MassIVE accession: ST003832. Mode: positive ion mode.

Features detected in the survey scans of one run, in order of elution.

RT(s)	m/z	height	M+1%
269	463.158	1.3e5	-
269	171.103	1.2e5	-
269	854.568	1.2e5	-
269	645.222	1.2e5	-
269	778.572	1.0e5	-
269	590.189	9.5e4	-
269	820.620	9.3e4	-
269	525.375	9.1e4	-
269	281.098	7.6e4	-
269	702.561	7.3e4	-
270	118.065	1.9e5	-
270	131.049	1.8e5	-
270	207.113	1.6e5	-
270	797.586	1.3e5	-
270	149.060	1.1e5	-
270	596.184	1.0e5	-
270	775.639	9.6e4	-
270	792.554	9.2e4	-
272	628.210	4.4e5	-
272	862.625	1.8e5	-
272	791.562	1.8e5	-
272	465.165	1.6e5	-
272	798.596	1.3e5	-
272	627.212	1.2e5	-
272	692.557	1.2e5	-
272	719.540	1.1e5	-
272	398.150	1.0e5	-
272	708.543	8.7e4	-
273	766.572	4.5e5	55
273	411.113	4.1e5	25
273	730.537	3.7e5	-
273	747.572	3.6e5	-
273	747.608	3.5e5	-
273	558.165	3.0e5	-
273	813.618	2.9e5	-
273	158.090	2.7e5	-
273	781.555	2.0e5	-
273	98.077	1.2e5	-
273	660.237	1.2e5	-
273	720.551	1.1e5	-
273	190.086	1.1e5	-
273	198.076	1.1e5	-
273	500.185	1.1e5	-
273	675.542	1.0e5	-
273	740.521	9.6e4	-
273	86.951	9.5e4	-
273	78.174	8.6e4	-
273	166.030	7.6e4	-
273	567.136	7.6e4	-
275	718.573	4.6e5	46
275	834.599	4.6e5	-
275	772.583	3.7e5	-
275	434.312	2.4e5	-
275	243.183	2.2e5	30
275	745.556	1.9e5	-
275	772.619	1.9e5	66
275	745.593	1.4e5	-
275	857.586	1.0e5	-
275	377.087	9.3e4	-
275	114.073	8.9e4	-
275	311.073	8.4e4	-
276	378.083	3.2e5	-
276	510.212	2.0e5	-
276	567.192	1.7e5	-
276	497.032	1.1e5	-
276	228.123	9.2e4	-
276	658.143	8.4e4	-
276	91.054	7.6e4	-
278	585.204	4.0e5	-
278	832.584	3.8e5	-
278	701.557	2.1e5	-
278	403.065	1.9e5	-
278	95.060	1.5e5	-
278	630.188	9.5e4	-
278	663.099	9.2e4	-
278	787.664	9.0e4	-
278	255.033	8.8e4	-
278	400.065	8.7e4	-
278	114.074	8.4e4	-
278	350.088	7.5e4	-
278	210.055	7.3e4	-
279	145.030	1.8e5	-
279	575.177	1.8e5	-
279	522.356	1.3e5	-
279	246.061	1.2e5	-
279	380.099	9.1e4	-
279	582.205	8.0e4	-
281	88.076	3.2e5	-
281	524.371	3.0e5	-
281	393.159	2.0e5	-
281	496.340	2.0e5	-
281	343.295	1.8e5	-
281	527.201	1.5e5	-
281	375.072	1.4e5	-
281	500.141	1.0e5	-
281	172.153	8.2e4	-
282	160.043	4.1e5	-
282	436.108	1.6e5	-
282	218.066	1.0e5	-
282	202.090	8.5e4	-
282	245.077	7.4e4	-
284	242.066	1.0e5	-
284	484.146	9.2e4	-
284	332.133	9.1e4	-
285	176.071	2.2e5	-
285	260.076	2.0e5	-
285	348.092	1.4e5	-
285	425.129	1.3e5	-
285	187.108	1.1e5	-
285	435.182	9.6e4	-
285	306.099	8.7e4	-
285	150.076	7.1e4	-
285	383.217	6.6e4	-
285	296.131	6.6e4	-
285	518.188	6.4e4	-
285	467.119	6.0e4	-
287	540.137	2.3e5	-
287	415.065	2.0e5	-
287	205.051	1.8e5	-
287	568.131	7.3e4	-
287	396.113	6.5e4	-
288	430.125	3.4e5	-
288	231.097	3.0e5	-
288	180.094	1.1e5	-
288	183.076	1.0e5	-
288	532.095	8.3e4	-
288	539.140	6.7e4	-
288	602.240	6.7e4	-
288	185.056	6.4e4	-
288	461.358	5.5e4	-
288	334.094	5.4e4	-
288	491.061	4.7e4	-
290	273.119	1.5e5	-
290	376.087	1.3e5	-
290	524.141	9.0e4	-
290	394.098	6.8e4	-
291	558.145	4.7e5	22
291	353.116	2.4e5	-
291	310.248	1.3e5	-
291	557.149	1.2e5	-
291	457.147	9.6e4	-
291	171.029	7.9e4	-
291	164.067	5.9e4	-
291	196.126	5.0e4	-
293	423.129	2.0e5	-
293	103.039	1.2e5	-
293	600.157	1.2e5	-
293	217.071	8.7e4	-
293	454.117	7.8e4	-
293	218.085	6.8e4	-
293	230.066	5.7e4	-
294	439.124	1.9e5	-
294	471.032	9.4e4	-
294	632.183	9.1e4	-
294	200.176	8.7e4	-
294	454.061	8.7e4	-
294	114.091	7.8e4	-
294	218.102	7.0e4	-
294	255.061	7.0e4	-
294	193.143	6.6e4	-
294	123.092	6.2e4	-
294	207.050	5.8e4	-
294	192.159	5.5e4	-
296	282.118	2.7e5	-
296	214.071	1.8e5	-
296	343.063	1.6e5	-
296	213.123	1.3e5	-
296	530.152	1.1e5	-
296	274.274	9.1e4	-
296	252.034	8.9e4	-
296	445.076	8.1e4	-
296	123.100	7.4e4	-
296	453.122	6.8e4	-
296	180.023	5.8e4	-
297	202.071	4.5e5	-
297	455.057	2.8e5	-
297	304.113	1.3e5	-
297	248.096	1.2e5	-
297	202.180	8.5e4	-
297	271.074	8.2e4	-
297	254.087	7.9e4	-
297	244.081	7.4e4	-
297	310.113	6.1e4	-
299	229.082	1.5e5	-
299	173.084	1.4e5	-
299	173.098	1.0e5	-
299	321.081	9.3e4	-
299	252.107	8.4e4	-
299	332.331	7.4e4	-
299	173.031	6.4e4	-
300	449.049	2.8e5	-
300	232.081	1.9e5	-
300	391.171	9.0e4	-
300	75.055	6.6e4	-
300	188.092	6.0e4	-
300	256.175	5.4e4	-
302	465.151	2.2e5	-
302	137.071	1.8e5	-
302	466.200	1.8e5	-
302	523.205	1.3e5	-
